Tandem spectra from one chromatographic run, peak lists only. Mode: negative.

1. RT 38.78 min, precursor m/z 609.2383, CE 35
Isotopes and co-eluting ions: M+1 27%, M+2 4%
5-30%: [291.2281	300.3040	314.9099	343.3958	433.2070	488.9694	515.3138	549.2361]
above 30% of base peak: [284.1014	285.1288	447.1802	564.6447	590.5474	591.4041]

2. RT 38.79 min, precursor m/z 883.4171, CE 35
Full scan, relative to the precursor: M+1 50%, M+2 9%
5-30%: [364.2646	550.2438	555.5378	692.1336	706.2764	707.5186	822.0615	853.6343	864.8621]
above 30% of base peak: [674.3975	775.1939	837.1161	839.1077	865.5392]

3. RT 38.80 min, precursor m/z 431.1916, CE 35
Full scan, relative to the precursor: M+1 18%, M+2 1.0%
above 30% of base peak: [385.1350]

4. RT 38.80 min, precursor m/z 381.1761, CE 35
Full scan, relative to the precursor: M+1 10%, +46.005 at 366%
5-30%: [161.0581]
above 30% of base peak: [249.1011]

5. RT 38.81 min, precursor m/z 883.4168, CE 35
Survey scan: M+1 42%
5-30%: [497.3340	512.3045	519.1766	550.3575	707.2100	775.0394	797.2869	822.2613	839.1931	864.6555]
above 30% of base peak: [674.2343	692.2540	837.3189	865.2913]

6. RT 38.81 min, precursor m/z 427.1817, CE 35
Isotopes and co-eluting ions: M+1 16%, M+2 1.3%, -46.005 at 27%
below 5%: [370.1757]
5-30%: [243.1309	243.9159	325.8918	341.2914	382.7823]
above 30% of base peak: [381.2311	382.1702]

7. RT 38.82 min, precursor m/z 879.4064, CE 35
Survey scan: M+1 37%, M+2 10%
5-30%: [497.4002	578.4783	598.1268	669.4993	717.1409	729.5474	747.6525	760.8702	793.6846	841.5619	861.4639]
above 30% of base peak: [492.3036	551.2936	835.3645]

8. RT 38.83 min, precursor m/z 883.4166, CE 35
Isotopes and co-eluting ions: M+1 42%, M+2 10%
5-30%: [417.2040	497.1766	519.2047	656.6044	692.2883	707.5123	747.3110	751.4249	821.0155	837.1769	838.3795	839.2758	865.2982]
above 30% of base peak: [674.2177]

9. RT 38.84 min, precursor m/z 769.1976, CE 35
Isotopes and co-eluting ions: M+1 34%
5-30%: [239.0370	240.1533	255.1798	283.0675	284.1366	313.2337	341.2501	469.2158	605.2081	701.2767]
above 30% of base peak: [299.0937	623.3014]

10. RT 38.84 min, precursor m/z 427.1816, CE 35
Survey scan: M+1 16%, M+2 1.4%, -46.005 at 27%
below 5%: [410.3514]
5-30%: [152.9325	221.2763	243.0141	285.0045	294.3041	297.3322	314.0932	409.2918	414.2003]
above 30% of base peak: [381.2687	382.2413]

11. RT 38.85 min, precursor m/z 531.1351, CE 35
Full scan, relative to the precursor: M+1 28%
5-30%: [163.0364	210.8963	228.0723	301.2252	337.2194	373.1716	397.3410	470.8226	485.0959	504.8759]
above 30% of base peak: [355.2303	469.4073	487.4193	513.1266]

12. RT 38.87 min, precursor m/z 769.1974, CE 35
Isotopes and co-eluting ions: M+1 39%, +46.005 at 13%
below 5%: [256.0827	605.3605	701.3641]
5-30%: [239.1878	240.1548	255.0530	283.0794	284.0621	298.1966	313.0054	341.1981	469.2921]
above 30% of base peak: [299.1099	623.3470]

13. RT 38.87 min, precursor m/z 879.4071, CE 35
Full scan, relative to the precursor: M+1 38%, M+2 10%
5-30%: [493.2394	538.5423	614.3146	669.3090	755.2673	793.1808	815.0440	839.3003]
above 30% of base peak: [492.1979	717.0604	835.3880	851.6176	860.5524	861.7613]

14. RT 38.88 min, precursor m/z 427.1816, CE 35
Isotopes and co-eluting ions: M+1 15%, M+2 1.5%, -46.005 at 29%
below 5%: [384.2518]
5-30%: [202.8258	265.1570	347.3204	397.8951]
above 30% of base peak: [381.1491	382.2388]

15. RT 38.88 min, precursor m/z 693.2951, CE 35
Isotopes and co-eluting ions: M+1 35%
5-30%: [417.2623	462.7291	512.2872	545.3985	601.2064	609.1944	631.3140	649.2975	673.3533	674.3874]
above 30% of base peak: [485.1563	607.5087	633.3099	675.2542]

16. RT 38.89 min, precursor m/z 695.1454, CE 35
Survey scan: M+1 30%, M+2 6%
5-30%: [341.0254	425.4238	485.0009	521.2649	585.1372	603.3763	607.3976	647.4155	649.8367	651.4872	677.5646]
above 30% of base peak: [533.0257	650.6431	663.3647]

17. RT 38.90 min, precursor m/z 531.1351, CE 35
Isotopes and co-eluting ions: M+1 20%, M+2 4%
5-30%: [233.0637	301.2306	327.1975	368.9997	399.2935	451.3224	469.1028	471.5184	494.5751	514.4911]
above 30% of base peak: [355.2214	485.1398	487.2045	513.2381]

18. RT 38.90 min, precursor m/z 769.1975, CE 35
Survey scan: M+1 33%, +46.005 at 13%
5-30%: [238.9937	240.0945	254.8223	283.0488	284.0132	298.0789	313.2620	341.1094	469.1931	701.3443]
above 30% of base peak: [299.0982	623.2596]

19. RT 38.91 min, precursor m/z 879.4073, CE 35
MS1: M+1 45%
5-30%: [373.3091	514.3032	550.7393]
above 30% of base peak: [307.1501	431.4507	492.3260	497.3148	791.1625	834.5878	835.5121	847.3154	848.6493	860.1735	861.4412]

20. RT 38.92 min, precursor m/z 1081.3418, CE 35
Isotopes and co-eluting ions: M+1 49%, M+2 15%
5-30%: [497.3484	628.4412	661.0334	715.0453	781.4333	952.3743	965.8772	1033.3003	1045.4175]
above 30% of base peak: [736.3889	917.6421	1051.6364	1062.5349	1063.3558]

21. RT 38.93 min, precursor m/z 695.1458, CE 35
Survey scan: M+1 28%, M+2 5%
above 30% of base peak: [431.3163	439.2758	441.5248	442.1492	486.2551	487.1889	493.4334	518.4617	557.3351	565.6708	577.5092	589.5290	593.2681	676.6843]

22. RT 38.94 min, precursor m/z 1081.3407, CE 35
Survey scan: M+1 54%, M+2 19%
5-30%: [627.2561]
above 30% of base peak: [375.2805	447.2965	514.7493	544.3557	551.3552	668.6284	801.1948	853.5276	905.9445	967.1549	1037.6066	1062.3218]

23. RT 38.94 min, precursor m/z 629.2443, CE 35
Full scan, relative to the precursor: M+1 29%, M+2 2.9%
below 5%: [217.0363]
5-30%: [193.1400	234.9889	497.3838	611.4152]
above 30% of base peak: [273.1489	291.2317	337.1342	443.1951]

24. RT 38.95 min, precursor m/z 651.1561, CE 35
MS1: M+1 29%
5-30%: [285.0477	327.1289	488.4777	606.3671]
above 30% of base peak: [447.2027	489.2064]

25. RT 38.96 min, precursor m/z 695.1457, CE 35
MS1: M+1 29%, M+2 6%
5-30%: [483.5554	607.3309]
above 30% of base peak: [417.1777	435.3500	441.3502	442.2704	485.4217	486.2929	519.1519	537.6003	650.5016	663.4916	676.5078	677.4795]

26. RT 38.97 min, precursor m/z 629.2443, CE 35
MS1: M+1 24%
below 5%: [217.0156]
5-30%: [192.9607	235.0772	277.1451	337.2252	611.3669]
above 30% of base peak: [273.2341	291.1700	443.1553]

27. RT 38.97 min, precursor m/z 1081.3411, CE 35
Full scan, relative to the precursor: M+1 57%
5-30%: [431.3141	549.8752	552.3623	952.4679	1005.3586]
above 30% of base peak: [559.1353	697.4676	895.2825	901.7677	1038.2495	1063.6034]

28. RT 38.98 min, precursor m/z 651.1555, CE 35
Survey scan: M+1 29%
below 5%: [488.1735]
5-30%: [285.1507	327.0493	606.3428]
above 30% of base peak: [447.1682	489.2564]

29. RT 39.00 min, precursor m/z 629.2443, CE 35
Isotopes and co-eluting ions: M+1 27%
below 5%: [217.1011	221.1891	277.0555	355.3147	431.1953]
5-30%: [193.1116	235.2354	497.4827	585.2285	611.3311]
above 30% of base peak: [273.2320	291.1905	337.1186	443.2410]

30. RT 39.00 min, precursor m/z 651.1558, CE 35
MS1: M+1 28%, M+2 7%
5-30%: [285.1411	327.1158	488.2521	606.3525]
above 30% of base peak: [447.1807	489.1929]

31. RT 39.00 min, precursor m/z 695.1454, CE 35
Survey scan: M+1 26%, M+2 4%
5-30%: [559.6250	607.2134]
above 30% of base peak: [308.3329	419.3201	442.1661	485.3530	487.0776	488.3602	519.1511	651.3461	652.3361	663.5666	677.2595	678.5732]

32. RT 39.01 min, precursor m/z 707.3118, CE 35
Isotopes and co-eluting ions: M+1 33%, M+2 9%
5-30%: [503.8631	578.5641	601.4153	645.5016	647.3169	675.5602]
above 30% of base peak: [397.4145	529.4761	531.5653	603.4099	621.3873	648.5063	663.1672	689.3725]

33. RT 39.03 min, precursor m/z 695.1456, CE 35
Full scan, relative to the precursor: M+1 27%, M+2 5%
5-30%: [307.1556	520.3739	576.2697	608.6689	635.3926	663.3884	664.4930]
above 30% of base peak: [486.1699	487.2986	488.2636	651.4783	652.4363	677.2110	678.3438]

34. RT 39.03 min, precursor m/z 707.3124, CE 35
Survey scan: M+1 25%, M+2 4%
5-30%: [349.1384	492.2814	515.3387	531.3143	542.4488	568.1678	575.5519	615.4439	645.4620	661.1446	661.7829	671.2445	677.3881]
above 30% of base peak: [689.4194]

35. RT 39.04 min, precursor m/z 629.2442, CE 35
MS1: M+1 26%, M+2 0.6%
5-30%: [193.1505	235.1740	274.2458	277.1093	292.3114	337.1752	444.2837	611.3417]
above 30% of base peak: [273.1728	291.2111	443.1509]

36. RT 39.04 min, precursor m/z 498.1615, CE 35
5-30%: [161.0222	175.0750	365.2960	417.5019	435.4380	438.1732	451.4598	461.4735	462.4628]
above 30% of base peak: [321.3164	322.1777	437.2235	479.2851	480.3454]

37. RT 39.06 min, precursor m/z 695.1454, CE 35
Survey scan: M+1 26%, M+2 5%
5-30%: [326.8918	418.2947	420.2188	439.5375	485.0658	486.3102	617.1904	663.3930	677.3761]
above 30% of base peak: [487.1611	488.0222	651.2966	652.5174	678.4224]

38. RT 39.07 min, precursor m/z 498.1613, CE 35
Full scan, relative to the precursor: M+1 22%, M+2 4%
5-30%: [156.9367	161.1378	172.9929	365.3600	417.2847	462.3062]
above 30% of base peak: [174.9715	321.3318	322.2937	437.2826	438.3021	451.2307	479.4385	480.3708]

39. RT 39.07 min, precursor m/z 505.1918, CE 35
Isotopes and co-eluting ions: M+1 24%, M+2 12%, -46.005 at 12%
below 5%: [221.0126]
5-30%: [174.9830	325.2284	329.2357	343.1769	387.1031	445.2315	475.3741]
above 30% of base peak: [459.0381	487.2374]

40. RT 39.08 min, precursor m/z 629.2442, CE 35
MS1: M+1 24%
below 5%: [338.0895]
5-30%: [193.0006	235.2213	274.2971	277.0339	292.2125	355.2349	444.3275	611.4046	612.4242]
above 30% of base peak: [273.1875	291.1756	337.1117	443.2045]

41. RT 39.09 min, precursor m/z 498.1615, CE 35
5-30%: [156.9542	159.1153	160.9242	173.0789	417.2686	438.2643	451.3193	461.6645]
above 30% of base peak: [175.1048	321.3498	322.2358	437.2663	479.3110	480.3690]

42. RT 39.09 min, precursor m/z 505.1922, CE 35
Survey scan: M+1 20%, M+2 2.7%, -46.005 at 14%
below 5%: [193.1238]
5-30%: [325.1792	343.3008	399.2924	445.2674	487.3963]
above 30% of base peak: [459.0465]

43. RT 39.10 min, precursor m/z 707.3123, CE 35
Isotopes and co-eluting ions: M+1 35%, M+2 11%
5-30%: [334.3122	369.3639	488.4196	523.1656	531.4351	629.4902	633.4402	659.4440	676.2046	678.3136]
above 30% of base peak: [645.3552	647.3499	663.2950	689.4166]

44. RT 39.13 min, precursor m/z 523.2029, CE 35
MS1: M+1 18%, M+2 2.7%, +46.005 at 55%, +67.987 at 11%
5-30%: [347.2732	361.1309	391.1154	397.3737	403.2996	445.5463	463.2344	479.3718	485.1816	486.4746	487.5009	508.2949]
above 30% of base peak: [504.4997	505.4957]

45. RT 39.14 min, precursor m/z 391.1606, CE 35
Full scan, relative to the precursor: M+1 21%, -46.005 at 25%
below 5%: [333.2423]
above 30% of base peak: [345.2548]

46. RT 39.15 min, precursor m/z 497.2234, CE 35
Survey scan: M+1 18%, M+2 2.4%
below 5%: [303.3262]
5-30%: [156.8382	160.8687	255.1479	322.2758	363.6899	417.2937	438.1901	461.3282]
above 30% of base peak: [175.0299	321.2110	437.2707	451.4040	479.3594]

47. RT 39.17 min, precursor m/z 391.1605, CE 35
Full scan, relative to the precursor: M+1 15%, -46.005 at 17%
5-30%: [333.2530	373.1530]
above 30% of base peak: [345.1624]

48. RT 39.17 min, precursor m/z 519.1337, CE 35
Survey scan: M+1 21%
5-30%: [169.0180	285.0713	299.1793	313.2983	459.0507	473.1215	474.2466	501.2875]
above 30% of base peak: [188.9760	213.0544	249.0899	314.0772	315.2007	357.2745]

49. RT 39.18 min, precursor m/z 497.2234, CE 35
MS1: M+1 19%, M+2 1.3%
5-30%: [157.0083	161.0236	174.9688	334.1249	417.4819	435.4812	438.1516	461.3182	478.6626	480.1768]
above 30% of base peak: [321.2042	437.2691	451.3644	479.3520]

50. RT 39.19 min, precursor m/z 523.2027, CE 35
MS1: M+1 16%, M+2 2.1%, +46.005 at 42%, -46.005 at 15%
5-30%: [199.0147	299.3651	333.4147	361.2324	373.2661	390.1395	463.5078	479.1755	486.9193	487.5916	495.4975]
above 30% of base peak: [481.2218	504.4680	505.3879]

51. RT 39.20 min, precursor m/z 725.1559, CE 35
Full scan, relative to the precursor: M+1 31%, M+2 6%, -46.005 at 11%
5-30%: [417.0663	520.2566	548.1225	564.0949	639.4753	640.4052	675.2548	693.4531]
above 30% of base peak: [519.1855	563.2747	623.2717	681.2372	682.3332	707.2499]

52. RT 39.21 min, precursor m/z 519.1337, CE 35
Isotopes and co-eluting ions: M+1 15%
5-30%: [169.0757	189.0983	195.0407	268.9458	285.1088	299.1600	300.1024	356.0841	501.3255]
above 30% of base peak: [213.0792	249.1159	314.2974	315.1478	357.1049]

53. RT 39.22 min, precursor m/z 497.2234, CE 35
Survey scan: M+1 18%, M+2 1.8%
5-30%: [156.9178	160.9474	174.8797	365.3344	379.4006	391.1828	417.2390	435.3923	453.0867	461.1892]
above 30% of base peak: [321.2878	437.2435	451.2294	479.4138]

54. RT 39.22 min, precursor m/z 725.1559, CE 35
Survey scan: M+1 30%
5-30%: [519.2330	564.4267	591.3234	623.3537	644.2468	649.0862	693.4310	695.1620	708.4691]
above 30% of base peak: [520.3554	563.2595	681.3326	682.3659	707.4256]

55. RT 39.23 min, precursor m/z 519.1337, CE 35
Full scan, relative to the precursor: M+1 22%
below 5%: [459.2551	491.2887]
5-30%: [189.1545	194.9099	213.0016	249.0497	285.1400	299.0670	356.0529	501.2460]
above 30% of base peak: [314.1423	315.1902	357.1422]

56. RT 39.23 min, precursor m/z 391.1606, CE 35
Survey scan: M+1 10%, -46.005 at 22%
above 30% of base peak: [345.1898]

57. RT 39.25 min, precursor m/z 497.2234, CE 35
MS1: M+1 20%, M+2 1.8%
5-30%: [156.8818	160.9912	214.8002	417.2809	418.2654	462.3354]
above 30% of base peak: [174.9785	321.2091	322.1373	437.3395	438.3071	461.2639	479.2727	480.3277]

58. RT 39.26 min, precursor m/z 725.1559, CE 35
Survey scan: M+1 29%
5-30%: [519.2855	550.2664	564.2605	591.5093	639.3554	675.4568	693.2917	694.3367	708.1555]
above 30% of base peak: [520.3592	563.2059	681.5541	682.3846	707.4587]

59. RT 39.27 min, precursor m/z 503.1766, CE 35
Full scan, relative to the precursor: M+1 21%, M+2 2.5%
below 5%: [399.3373	484.4442]
5-30%: [193.0661	194.9885	299.1783	327.2173	417.2355	443.3126	456.3152	457.2793	459.3596	485.3072]
above 30% of base peak: [337.1706	355.1975]

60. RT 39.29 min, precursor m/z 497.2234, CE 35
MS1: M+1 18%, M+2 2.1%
5-30%: [156.9868	161.0133	335.3214	392.2414	417.2803	461.3972	462.3689]
above 30% of base peak: [175.0579	321.2230	322.2856	437.3235	438.2204	479.4272	480.3012]

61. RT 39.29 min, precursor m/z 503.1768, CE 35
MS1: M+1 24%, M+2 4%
below 5%: [175.0412]
5-30%: [192.9676	299.0675	327.2889	399.2401	443.2606	456.2862	457.2370	459.2712]
above 30% of base peak: [337.1991	355.1114	485.1338]

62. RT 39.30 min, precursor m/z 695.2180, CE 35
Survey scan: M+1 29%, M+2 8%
5-30%: [312.3001	324.1416	486.2189]
above 30% of base peak: [309.1088	327.1755	339.1687]

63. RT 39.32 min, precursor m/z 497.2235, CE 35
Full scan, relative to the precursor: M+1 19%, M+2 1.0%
5-30%: [156.9821	160.9635	214.8850	417.3049	451.2418	461.4289	462.2439]
above 30% of base peak: [175.0268	321.2456	322.1760	437.1373	438.2917	479.2990	480.3241]

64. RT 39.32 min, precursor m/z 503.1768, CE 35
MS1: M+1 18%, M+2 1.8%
5-30%: [161.0195	175.0311	193.0450	327.2012	399.2256	417.2088	443.1586	456.4026	457.2589	459.2545	485.3313]
above 30% of base peak: [299.1106	337.2238	355.1390]

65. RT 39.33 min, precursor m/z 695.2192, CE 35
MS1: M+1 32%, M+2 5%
below 5%: [357.2737]
5-30%: [297.2460	312.1746	324.1886	486.1500]
above 30% of base peak: [309.1381	327.1524	339.2111]

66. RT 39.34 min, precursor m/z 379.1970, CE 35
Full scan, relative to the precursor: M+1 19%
below 5%: [343.3779]
5-30%: [199.1328	289.1714	319.1848	333.2547	335.2027]
above 30% of base peak: [217.1197	361.2548]

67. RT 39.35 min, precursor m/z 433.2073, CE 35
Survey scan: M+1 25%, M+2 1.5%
5-30%: [386.4186]
above 30% of base peak: [387.2603]

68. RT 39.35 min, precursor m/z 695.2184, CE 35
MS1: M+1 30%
below 5%: [486.3077]
5-30%: [297.2335	312.2459	324.1911	651.2178]
above 30% of base peak: [309.1281	327.1827	339.1865]

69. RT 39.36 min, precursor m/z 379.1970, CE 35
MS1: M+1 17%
5-30%: [259.2615	289.1653	343.2466]
above 30% of base peak: [217.1834	319.2309	333.2813	335.1412	361.1973]

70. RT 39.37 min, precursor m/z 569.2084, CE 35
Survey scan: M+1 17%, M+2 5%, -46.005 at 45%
5-30%: [365.2791	377.3221	393.3213	406.3362	407.2741	482.0637	483.3688	506.8370	526.7172	550.3525]
above 30% of base peak: [509.3663	525.3841	527.4451	551.3514]

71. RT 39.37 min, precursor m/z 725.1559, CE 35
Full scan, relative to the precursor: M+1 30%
5-30%: [463.2807	564.4314	565.3797	569.7823	592.7767	695.5855	709.8260]
above 30% of base peak: [511.3215	563.2833	624.1730	682.3668	683.5436	708.5052	709.1938]

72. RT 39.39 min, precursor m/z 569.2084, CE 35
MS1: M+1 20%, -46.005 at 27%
below 5%: [245.1983	481.4253	521.2819]
5-30%: [365.2225	371.3314	377.3595	393.4143	407.4474	437.3679	550.8294]
above 30% of base peak: [509.3668	525.2770	527.3608	551.4716]

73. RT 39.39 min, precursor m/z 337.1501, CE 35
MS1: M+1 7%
5-30%: [124.9626	148.8405	161.0152	175.1490	192.9860	255.2068	287.0540	293.2121]
above 30% of base peak: [100.9600	113.0314	118.9429	142.9765	173.0437	178.8438]

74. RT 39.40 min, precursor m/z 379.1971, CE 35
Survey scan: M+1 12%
5-30%: [199.2541	259.0755	289.2102	319.2324	333.1787	335.0985]
above 30% of base peak: [217.1124	361.2820]

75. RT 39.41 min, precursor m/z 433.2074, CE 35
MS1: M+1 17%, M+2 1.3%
below 5%: [273.1619]
5-30%: [390.3468	416.5079	417.4526]
above 30% of base peak: [388.3699]

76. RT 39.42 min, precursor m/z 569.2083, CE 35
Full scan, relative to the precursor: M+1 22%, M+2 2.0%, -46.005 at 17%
below 5%: [364.3462	407.2515	507.2716]
5-30%: [245.2611	365.1589	375.2611	377.1062	393.2930	523.4093	527.3149	550.4239]
above 30% of base peak: [509.3821	525.3649	551.3304]

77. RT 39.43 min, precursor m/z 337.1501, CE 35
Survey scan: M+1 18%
5-30%: [124.9672	148.9418	157.1082	160.9331	175.0923	193.0910	293.2768]
above 30% of base peak: [100.9667	112.8929	118.9881	130.9791	142.9085	173.0665	178.8968]

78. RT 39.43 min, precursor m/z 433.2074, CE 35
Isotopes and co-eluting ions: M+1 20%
below 5%: [399.2502]
5-30%: [253.2548	390.3847	391.2943	416.3831	417.3792]
above 30% of base peak: [387.3123	388.3200]

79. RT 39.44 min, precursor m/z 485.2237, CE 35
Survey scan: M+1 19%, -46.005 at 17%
below 5%: [467.2433]
above 30% of base peak: [439.2384]

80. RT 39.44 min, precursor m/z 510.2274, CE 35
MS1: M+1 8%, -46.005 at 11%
below 5%: [447.3448]
5-30%: [157.0955	174.9877	333.2203	334.2415	449.3061	492.3875]
above 30% of base peak: [463.2363	464.2587	491.3550]

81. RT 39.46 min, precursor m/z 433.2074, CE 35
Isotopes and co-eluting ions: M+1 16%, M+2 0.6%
5-30%: [388.2423]
above 30% of base peak: [387.2832]

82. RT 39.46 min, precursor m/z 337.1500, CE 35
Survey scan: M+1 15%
5-30%: [125.0474	130.9434	149.0435	156.9578	160.9845	175.1249	291.2200	293.3035]
above 30% of base peak: [100.9330	112.9146	118.9048	142.9887	173.0436	178.9735]

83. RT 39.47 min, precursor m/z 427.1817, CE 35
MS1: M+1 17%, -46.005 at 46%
5-30%: [156.8986	174.8936	186.8853	219.2001	243.0464	261.3211	281.0649	293.2389	337.3862	363.2192	379.2776]
above 30% of base peak: [355.2121	381.2915	383.1742]

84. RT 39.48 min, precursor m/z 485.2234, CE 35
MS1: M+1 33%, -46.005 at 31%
above 30% of base peak: [439.2790]

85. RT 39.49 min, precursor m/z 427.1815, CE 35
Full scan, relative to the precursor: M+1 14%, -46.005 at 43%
above 30% of base peak: [381.2439]

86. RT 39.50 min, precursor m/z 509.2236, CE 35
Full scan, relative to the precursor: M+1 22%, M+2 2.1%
below 5%: [174.9491	334.1541	473.5246	492.3392]
5-30%: [333.2299	449.2936	450.3354	491.2457]
above 30% of base peak: [463.3709	464.3047]

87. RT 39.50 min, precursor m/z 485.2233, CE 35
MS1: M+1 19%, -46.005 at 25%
above 30% of base peak: [439.2650]

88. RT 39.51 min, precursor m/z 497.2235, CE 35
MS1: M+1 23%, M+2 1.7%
below 5%: [174.9810	321.3581	437.3538]
5-30%: [322.2320	323.2595	438.2879	461.4215	463.3129	480.2652	481.3089]
above 30% of base peak: [453.3322]

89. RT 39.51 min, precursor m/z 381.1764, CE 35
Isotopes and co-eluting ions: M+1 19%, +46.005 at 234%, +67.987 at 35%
5-30%: [161.0718]
above 30% of base peak: [176.9493	249.1111]

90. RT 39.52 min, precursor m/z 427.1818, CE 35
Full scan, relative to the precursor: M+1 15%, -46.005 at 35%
above 30% of base peak: [381.2215]

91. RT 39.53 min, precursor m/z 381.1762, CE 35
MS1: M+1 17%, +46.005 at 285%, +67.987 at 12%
5-30%: [161.0378]
above 30% of base peak: [176.9627	249.1150]

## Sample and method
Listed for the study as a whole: Petroselinum crispum, blank sample
Acquired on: LTQ-FT (Thermo Fisher Scientific)
Run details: cultivar: Paramount; organism: Petroselinum crispum; tissue: shoot; treatment: cultivation shelf grown, 34S labeled
Project: LC-MS analysis of parsley
